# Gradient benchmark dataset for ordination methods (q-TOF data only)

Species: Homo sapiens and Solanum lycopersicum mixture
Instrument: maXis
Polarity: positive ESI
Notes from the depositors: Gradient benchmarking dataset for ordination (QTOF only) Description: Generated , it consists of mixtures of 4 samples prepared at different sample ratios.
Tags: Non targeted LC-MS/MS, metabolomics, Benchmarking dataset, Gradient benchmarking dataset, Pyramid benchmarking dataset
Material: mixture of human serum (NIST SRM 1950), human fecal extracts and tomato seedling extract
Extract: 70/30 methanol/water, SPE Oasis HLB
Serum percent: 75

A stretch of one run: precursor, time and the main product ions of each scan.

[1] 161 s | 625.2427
331.954	2
393.970	5
413.977	3
415.973	2
455.988	4
475.993	4
477.990	7
540.006	16
541.008	4
558.017	5
622.029	100
623.033	32

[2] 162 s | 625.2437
331.953	3
393.969	5
413.975	3
415.972	2
455.988	4
475.994	4
477.989	7
540.006	15
541.008	4
558.017	5
622.029	100
623.032	34

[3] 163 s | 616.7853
145.046	24
145.104	19
177.054	100
204.973	19
216.174	18
269.241	20
329.951	20
337.199	22
339.216	24
351.971	19
353.171	19
370.226	16
373.173	20
413.970	20
415.965	17
455.990	16
477.984	31
539.960	20
540.004	57
558.011	16

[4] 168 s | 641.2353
121.060	8
137.053	5
144.042	5
145.065	8
147.048	5
162.054	4
176.045	3
201.054	15
202.056	5
209.079	4
233.062	4
237.090	5
253.087	4
264.076	5
265.084	5
270.115	7
293.083	14
294.082	5
297.111	7
307.097	32
308.074	4
308.105	5
323.092	6
325.106	100
326.110	20
351.087	65
352.083	13
380.107	8
460.178	6
462.191	18
486.142	5
488.167	7
582.027	6
602.018	28
603.023	8
623.226	4

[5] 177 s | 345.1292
165.070	19
166.077	50
167.080	5
193.078	4
201.046	100
202.049	14
203.044	30

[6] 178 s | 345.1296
165.069	27
166.077	69
167.080	7
193.077	4
201.046	100
202.048	13
203.043	27

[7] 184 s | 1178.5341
86.096	7
108.044	10
120.079	17
121.026	11
126.051	10
129.099	18
138.050	32
144.060	12
145.066	8
167.031	12
168.069	15
179.029	11
183.080	9
186.075	60
189.084	9
191.119	7
197.041	10
200.105	10
201.126	12
204.086	69
217.081	51
249.120	7
256.086	9
274.092	100
275.093	8
284.127	7
288.119	8
292.104	41
366.142	19
417.143	7
436.257	7
619.175	7
622.029	7
785.331	9
786.337	10
1101.497	11

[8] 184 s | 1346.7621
84.078	6
86.094	6
96.042	9
110.071	9
110.095	6
120.078	13
126.056	11
136.077	11
138.053	16
144.064	30
167.029	12
168.065	13
186.077	36
189.089	11
197.047	17
201.081	6
201.122	11
204.086	49
205.089	12
214.072	8
217.083	16
227.106	7
229.128	6
256.082	8
274.091	100
275.093	13
276.103	6
284.130	13
288.117	10
292.096	16
366.140	21
935.505	6
1097.566	8
1281.837	6
1285.694	8
1333.941	7

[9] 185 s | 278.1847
91.053	14
103.053	4
105.068	34
106.072	4
115.053	8
117.068	31
118.069	3
128.060	4
129.069	18
141.069	7
153.069	4
155.084	29
156.090	4
165.069	3
178.077	31
179.084	35
180.089	6
189.071	2
190.077	8
191.085	100
192.089	29
193.099	17
194.104	4
202.077	4
203.085	40
204.092	33
205.100	56
206.103	9
207.114	5
216.093	2
217.101	10
218.108	68
219.112	15
231.115	7
233.132	60
234.135	12

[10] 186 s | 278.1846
91.052	19
103.052	5
105.068	38
106.070	4
115.053	11
117.068	45
118.072	5
128.061	4
129.069	14
130.071	3
141.068	10
142.074	3
153.069	5
154.077	3
155.085	31
156.088	4
165.069	3
178.077	30
179.085	37
180.087	4
190.077	6
191.085	100
192.090	25
193.100	17
203.085	33
204.092	36
205.100	56
206.103	6
207.115	4
216.091	3
217.101	12
218.108	70
219.111	13
231.117	4
233.132	61
234.135	11

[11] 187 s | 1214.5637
120.079	5
121.027	4
126.055	12
138.052	9
144.065	7
154.050	5
159.090	3
161.091	5
167.031	10
168.060	6
178.051	5
179.036	6
186.075	27
187.067	3
189.086	9
196.059	4
197.042	9
201.086	6
204.087	37
205.089	4
214.072	8
215.053	6
217.082	16
232.084	5
256.083	10
272.163	3
274.091	100
275.096	13
288.119	8
292.102	32
316.116	4
366.140	4
417.162	4
495.176	6
1097.599	5
1098.593	3

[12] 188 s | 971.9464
120.077	7
121.029	10
126.054	20
144.063	17
151.041	10
159.092	10
161.091	15
167.030	16
168.066	7
171.077	7
171.114	7
173.091	6
179.035	9
186.076	32
189.087	36
196.059	6
197.046	21
199.180	6
201.088	8
204.087	45
207.111	8
215.053	12
217.082	45
256.084	14
258.110	6
274.092	100
275.094	16
288.124	9
292.102	36
316.112	7
366.139	6
385.132	6
417.164	6
456.178	7
474.182	6
532.187	7

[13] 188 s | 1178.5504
121.027	3
126.053	15
129.103	5
138.054	15
144.065	14
151.040	3
161.091	6
167.034	8
168.064	9
171.075	3
173.091	3
186.076	36
187.077	5
189.086	13
196.060	3
197.043	13
201.086	4
204.087	48
205.092	4
214.074	6
215.057	5
217.082	24
232.081	6
256.082	8
274.093	100
275.096	13
288.119	12
292.102	34
293.106	5
316.115	6
366.139	7
387.146	3
532.192	3
603.223	3
1097.604	4
1098.598	4

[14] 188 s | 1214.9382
121.029	5
126.053	13
138.054	9
144.065	11
161.093	3
167.036	9
168.064	4
171.075	3
179.034	7
186.076	22
189.085	8
190.093	3
196.059	4
197.046	12
201.085	4
204.086	41
205.088	5
214.071	6
215.053	9
217.081	22
232.079	7
256.081	10
274.093	100
275.095	14
288.117	10
292.102	37
293.108	7
316.116	3
366.139	5
417.165	3
495.180	4
496.175	3
603.225	3
785.318	3
1097.593	7
1098.612	3

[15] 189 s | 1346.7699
120.080	8
121.025	6
126.053	19
129.102	7
138.054	22
144.064	19
167.032	17
168.065	6
179.036	6
186.076	43
187.080	9
189.088	9
196.059	7
197.043	17
201.087	10
204.084	54
205.095	8
214.072	6
217.082	14
256.079	6
274.092	100
275.097	11
288.116	14
292.104	45
293.108	5
316.114	4
366.138	11
367.136	4
514.179	5
603.214	4
657.237	5
690.255	5
785.339	4
1097.587	7
1098.596	6
1346.777	4

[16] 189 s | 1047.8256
120.078	8
121.028	6
126.054	17
127.055	5
138.054	18
144.066	17
159.086	5
161.091	10
167.033	12
168.063	11
171.076	8
179.035	7
186.075	38
187.081	6
189.087	35
196.060	6
197.043	13
201.086	8
201.124	6
204.087	46
214.071	6
215.055	8
217.081	43
218.087	5
232.079	5
256.083	9
274.094	100
275.096	11
288.118	24
292.101	32
316.109	6
366.137	9
417.161	5
456.175	7
585.216	5
909.513	6

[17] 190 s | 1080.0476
121.026	10
126.053	11
138.052	7
144.062	7
151.038	4
154.048	6
159.097	4
161.091	10
167.034	11
168.065	7
171.075	6
171.114	4
179.036	8
186.075	18
187.077	6
189.084	13
197.042	9
201.083	7
204.085	33
214.071	7
215.054	9
217.083	24
232.079	5
256.084	9
258.111	4
270.107	4
274.092	100
275.095	13
288.118	11
292.103	35
293.105	4
316.110	9
366.146	5
387.185	4
399.144	4
456.176	4

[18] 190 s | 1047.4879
120.080	6
121.027	9
126.055	25
129.098	6
138.052	24
144.064	24
154.050	10
159.087	9
161.091	14
167.034	12
168.065	6
173.092	9
179.030	6
186.074	36
189.087	35
197.046	17
201.089	8
201.124	6
204.087	45
205.088	7
214.070	7
215.056	7
217.081	48
218.088	5
256.083	10
274.092	100
275.094	10
288.120	21
292.102	28
293.107	6
316.115	11
366.139	12
367.127	5
417.156	6
514.180	5
532.187	5

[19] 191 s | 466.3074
105.070	9
109.100	11
135.112	8
145.099	8
157.100	17
158.080	26
159.117	20
161.130	17
171.115	16
183.118	10
185.131	12
197.133	9
199.148	37
201.163	14
209.131	19
211.147	21
213.163	37
214.166	13
223.149	10
225.163	12
227.142	48
227.179	24
229.157	11
231.176	9
241.159	15
241.193	15
243.173	11
265.193	10
281.190	10
295.201	12
319.241	63
320.243	19
337.252	100
338.258	18
412.284	90
413.288	23

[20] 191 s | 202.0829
91.052	14
103.053	45
104.035	6
115.053	48
117.067	38
118.069	15
127.053	29
128.055	7
131.049	6
145.065	100
146.068	8
155.060	92
156.061	9

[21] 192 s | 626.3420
321.257	4
339.269	7
340.267	3
393.970	5
394.971	3
414.300	21
415.305	7
415.976	3
432.311	3
476.992	3
477.993	3
478.996	5
479.986	2
540.011	4
541.010	13
542.010	4
559.021	5
622.029	6
623.032	100
624.034	35

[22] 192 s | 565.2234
119.051	2
121.063	9
122.068	3
138.089	2
147.042	7
164.070	10
171.043	9
191.086	2
195.078	3
205.063	3
209.086	3
219.077	10
223.080	4
236.076	3
237.091	13
242.115	2
243.121	2
247.078	31
248.078	11
263.070	22
264.070	6
265.086	100
266.088	15
291.064	62
292.068	14
402.171	14
403.168	2
428.142	4

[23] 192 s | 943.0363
120.079	12
126.053	31
127.040	9
129.101	18
138.053	28
143.117	11
144.065	39
154.049	11
159.086	10
167.034	14
168.063	10
171.070	13
179.033	13
186.074	64
189.086	61
197.042	13
201.084	14
201.123	18
204.085	50
214.069	11
217.082	61
235.113	10
270.101	11
274.062	10
274.093	100
275.083	9
288.120	23
292.101	33
316.114	9
344.157	9
366.142	9
369.180	13
385.143	9
387.177	10
531.282	10
603.226	9

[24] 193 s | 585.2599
153.023	5
189.101	6
225.087	7
227.118	13
239.121	9
241.128	8
259.145	5
267.104	14
282.110	10
283.114	7
285.124	62
286.130	24
287.137	45
288.138	6
289.153	7
299.138	100
300.143	22
301.155	19
351.960	6
391.971	6
393.973	7
397.172	6
412.185	5
455.978	9
475.989	10
490.205	9
495.206	5
508.223	10
541.231	5
550.244	11
551.218	6
557.869	7
558.016	66
559.007	7
568.246	41
569.244	18

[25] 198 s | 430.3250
114.089	6
126.126	8
133.096	3
140.100	3
145.098	10
147.115	3
149.083	3
149.132	3
159.114	6
161.134	6
162.137	2
171.114	4
191.109	4
215.066	2
255.215	9
273.217	3
287.200	29
288.202	6
412.264	3
412.324	22
413.313	5
430.329	100

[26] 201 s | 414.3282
107.084	6
109.102	12
114.089	8
121.098	10
124.112	6
126.127	12
131.083	5
133.099	19
143.085	6
145.100	14
147.117	15
149.134	4
151.112	8
157.100	32
158.103	8
159.115	25
160.121	5
163.110	5
171.116	16
173.131	10
175.112	18
197.132	11
211.148	13
213.165	6
225.160	6
253.195	100
254.199	20
255.202	4
269.186	4
271.204	63
272.208	13
394.307	3
396.325	79
397.326	24
398.337	5
412.320	8

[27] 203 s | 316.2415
85.028	100
86.031	6
95.084	5
103.072	4
134.994	5
144.101	34
145.104	5
155.141	6
159.114	5
257.175	18
299.238	4
305.861	4

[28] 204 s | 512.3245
104.106	17
124.996	2
184.073	100
185.073	3
258.108	3
311.260	4
494.320	3

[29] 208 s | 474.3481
105.070	5
109.096	2
123.038	2
124.112	5
131.082	8
132.086	2
140.103	3
145.098	4
147.112	3
149.097	16
149.134	5
150.097	5
159.118	6
161.131	31
162.128	5
163.113	13
164.113	4
173.134	3
180.136	6
231.161	3
250.171	2
253.199	2
255.211	24
256.210	3
273.221	100
274.225	26
385.309	31
386.311	10
396.326	13
397.331	5
414.337	86
415.341	32
416.352	3
456.349	14
457.359	3
474.355	23

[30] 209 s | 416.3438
105.068	3
107.084	3
109.099	3
114.089	6
119.083	2
124.111	5
126.126	7
133.099	5
135.116	6
145.099	5
147.115	17
148.120	2
149.132	3
151.110	3
159.116	10
161.132	100
162.134	11
163.111	6
173.132	7
185.131	3
187.146	3
199.148	5
213.165	3
215.177	4
255.210	74
256.214	12
273.221	91
274.225	14
398.342	82
399.343	23
400.346	3
